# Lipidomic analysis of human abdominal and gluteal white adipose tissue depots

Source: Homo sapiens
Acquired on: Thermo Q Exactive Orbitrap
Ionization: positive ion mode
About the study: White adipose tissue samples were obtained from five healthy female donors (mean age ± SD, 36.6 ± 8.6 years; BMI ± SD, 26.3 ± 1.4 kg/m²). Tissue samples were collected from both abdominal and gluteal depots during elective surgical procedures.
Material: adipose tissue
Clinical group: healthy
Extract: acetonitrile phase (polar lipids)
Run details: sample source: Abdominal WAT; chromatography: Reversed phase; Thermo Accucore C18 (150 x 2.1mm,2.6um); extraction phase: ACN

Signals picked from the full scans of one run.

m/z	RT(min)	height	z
950.7284	9.82	9.8e4	-
288.2540	9.82	9.5e4	-
251.0007	9.82	8.3e4	-
850.7873	9.82	8.2e4	-
744.4950	9.86	4.7e5	1
510.4891	9.86	2.5e5	-
929.5198	9.86	2.3e5	-
370.1290	9.86	9.0e4	-
263.2376	9.86	7.9e4	-
301.2935	9.86	6.9e4	-
385.3469	9.91	2.8e5	-
779.5782	9.91	1.2e5	-
845.5067	9.91	1.2e5	-
277.2170	9.91	7.9e4	-
488.3598	9.91	7.4e4	-
754.5751	9.95	4.0e5	1
956.7610	9.95	1.5e5	-
767.0659	9.95	9.5e4	-
371.3274	9.95	9.1e4	-
275.2584	9.95	7.6e4	-
792.5504	10.00	4.6e5	2
891.5435	10.00	3.2e5	-
806.0615	10.00	2.6e5	1
942.5426	10.00	1.8e5	-
795.5743	10.00	1.8e5	-
681.4945	10.00	9.7e4	2
330.2645	10.00	9.3e4	-
265.1805	10.00	8.7e4	-
864.5174	10.04	4.0e5	-
768.0478	10.04	3.5e5	-
900.5042	10.04	3.3e5	-
984.5142	10.04	3.2e5	1
878.5211	10.04	3.0e5	1
923.4884	10.04	1.7e5	-
1052.5012	10.04	1.6e5	-
974.4843	10.04	1.5e5	-
629.5544	10.04	1.1e5	-
268.2122	10.04	1.1e5	-
425.3651	10.04	1.1e5	-
628.4991	10.04	7.0e4	-
780.6281	10.09	4.1e5	1
522.5981	10.09	3.6e5	1
784.4870	10.09	3.2e5	-
758.6830	10.09	3.2e5	-
836.5441	10.09	3.1e5	-
837.5413	10.09	2.9e5	-
758.4383	10.09	2.4e5	-
941.7027	10.09	2.1e5	-
939.6912	10.09	2.0e5	1
933.5189	10.09	2.0e5	-
934.7356	10.09	1.7e5	1
858.5221	10.09	1.5e5	-
932.7175	10.09	1.3e5	-
962.7638	10.09	8.4e4	-
502.4118	10.09	7.6e4	-
776.5430	10.13	3.0e5	1
659.4831	10.13	1.4e5	-
389.2546	10.13	1.3e5	-
287.1488	10.13	1.0e5	-
363.3108	10.13	1.0e5	-
936.7500	10.18	1.3e5	-
756.5907	10.18	1.1e5	-
806.6467	10.18	1.1e5	-
571.4618	10.18	1.0e5	-
422.3269	10.23	1.1e5	-
442.3019	10.23	1.0e5	-
253.1801	10.23	1.0e5	-
269.2477	10.23	7.6e4	-
281.1747	10.23	7.3e4	-
906.6087	10.27	2.1e5	-
519.4394	10.27	1.6e5	-
270.9779	10.27	9.8e4	-
294.2409	10.27	9.7e4	-
356.9097	10.27	8.8e4	-
414.1834	10.27	8.5e4	-
377.3265	10.27	7.8e4	-
730.5732	10.32	2.5e5	1
764.5207	10.32	2.3e5	1
537.3567	10.32	1.1e5	-
779.5798	10.32	9.0e4	-
400.1818	10.32	9.0e4	-
285.3349	10.32	6.8e4	-
770.5111	10.36	5.2e5	1
778.0738	10.36	3.7e5	2
531.4873	10.36	2.7e5	-
822.6013	10.36	1.4e5	1
785.6637	10.36	1.1e5	-
785.6486	10.36	9.3e4	-
813.6126	10.36	8.6e4	-
549.9190	10.36	8.2e4	-
856.5435	10.41	4.3e5	1
911.5709	10.41	3.9e5	1
860.5707	10.41	3.9e5	1
819.6088	10.41	3.0e5	-
791.0802	10.41	2.7e5	-
751.6024	10.41	2.6e5	-
754.6737	10.41	2.4e5	-
895.5476	10.41	1.4e5	-
979.5593	10.41	1.4e5	-
767.0812	10.41	9.1e4	-
753.5590	10.45	5.1e5	-
429.3735	10.45	4.1e5	-
712.5267	10.45	3.3e5	1
862.5553	10.45	1.7e5	-
682.3657	10.45	1.3e5	-
372.1363	10.45	9.5e4	-
897.6771	10.45	9.1e4	-
818.5690	10.50	2.1e5	-
531.4420	10.50	1.0e5	-
459.3031	10.50	8.1e4	-
358.8542	10.50	7.9e4	-
473.3996	10.54	4.1e5	1
634.8775	10.54	1.2e5	-
511.3561	10.54	1.2e5	-
336.1291	10.54	1.2e5	-
642.5321	10.54	1.0e5	-
408.2305	10.54	9.9e4	-
394.3018	10.54	9.8e4	-
375.3223	10.54	7.7e4	-
780.6329	10.59	4.9e5	1
739.5746	10.59	2.0e5	-
328.0820	10.59	1.1e5	-
259.1328	10.59	1.1e5	-
437.8759	10.59	1.0e5	-
702.8670	10.59	9.1e4	-
422.8828	10.59	8.6e4	-
937.6758	10.63	1.2e5	-
352.2463	10.63	1.2e5	-
436.8713	10.63	1.1e5	-
955.6856	10.63	9.1e4	-
820.6217	10.68	3.5e5	1
561.4499	10.68	3.1e5	-
858.5618	10.68	2.2e5	-
768.6475	10.68	1.2e5	-
439.3157	10.68	1.1e5	-
420.3192	10.68	9.7e4	-
528.4998	10.68	9.2e4	-
794.5097	10.72	4.9e5	1
593.4187	10.72	4.4e5	1
762.5445	10.72	2.5e5	-
900.5321	10.72	2.1e5	-
862.4920	10.72	1.6e5	-
944.7577	10.72	9.2e4	-
654.5665	10.72	9.1e4	-
425.3654	10.72	8.0e4	-
776.5587	10.77	5.2e5	1
856.5053	10.77	4.8e5	1
753.4250	10.77	3.7e5	-
836.4818	10.77	3.5e5	1
605.5513	10.77	3.1e5	-
904.4661	10.77	1.8e5	-
383.3159	10.77	1.8e5	-
376.3067	10.77	1.4e5	-
583.5115	10.77	1.3e5	-
300.2021	10.77	1.1e5	-
685.4961	10.81	3.9e5	-
924.4943	10.81	2.0e5	-
1045.6516	10.81	2.0e5	-
563.4673	10.81	1.9e5	-
802.5159	10.81	1.9e5	-
879.5330	10.81	1.3e5	-
890.7101	10.81	1.3e5	-
358.3687	10.81	1.2e5	-
714.4704	10.81	1.1e5	-
255.1593	10.81	1.0e5	-
272.9447	10.81	7.9e4	-
856.5842	10.86	2.7e5	-
1075.7127	10.86	2.4e5	1
895.6641	10.86	1.4e5	-
586.5412	10.86	1.2e5	-
493.1232	10.86	7.6e4	-
533.4551	10.90	2.2e5	-
556.8607	10.90	1.3e5	-
511.4731	10.90	1.0e5	-
281.1746	10.90	7.0e4	-
547.4728	10.95	2.0e5	-
437.8761	10.95	1.1e5	-
328.0817	10.95	9.5e4	-
408.2303	10.95	8.6e4	-
442.3023	10.95	7.5e4	-
290.8668	10.95	7.4e4	-
770.5092	10.99	3.6e5	1
587.4656	10.99	3.5e5	-
582.5103	10.99	2.3e5	-
608.5257	10.99	2.0e5	-
613.4807	10.99	2.0e5	-
921.6790	10.99	1.9e5	1
537.3566	10.99	1.3e5	-
436.8711	10.99	9.1e4	-
259.1327	10.99	8.4e4	-
670.5625	10.99	8.0e4	-
812.4789	11.03	4.2e5	1
916.7255	11.03	1.9e5	1
834.5597	11.03	1.9e5	-
814.5727	11.03	1.7e5	-
294.2409	11.03	1.2e5	-
565.3877	11.03	1.2e5	-
464.3743	11.03	1.1e5	-
730.5390	11.08	1.8e5	-
788.0790	11.08	1.1e5	-
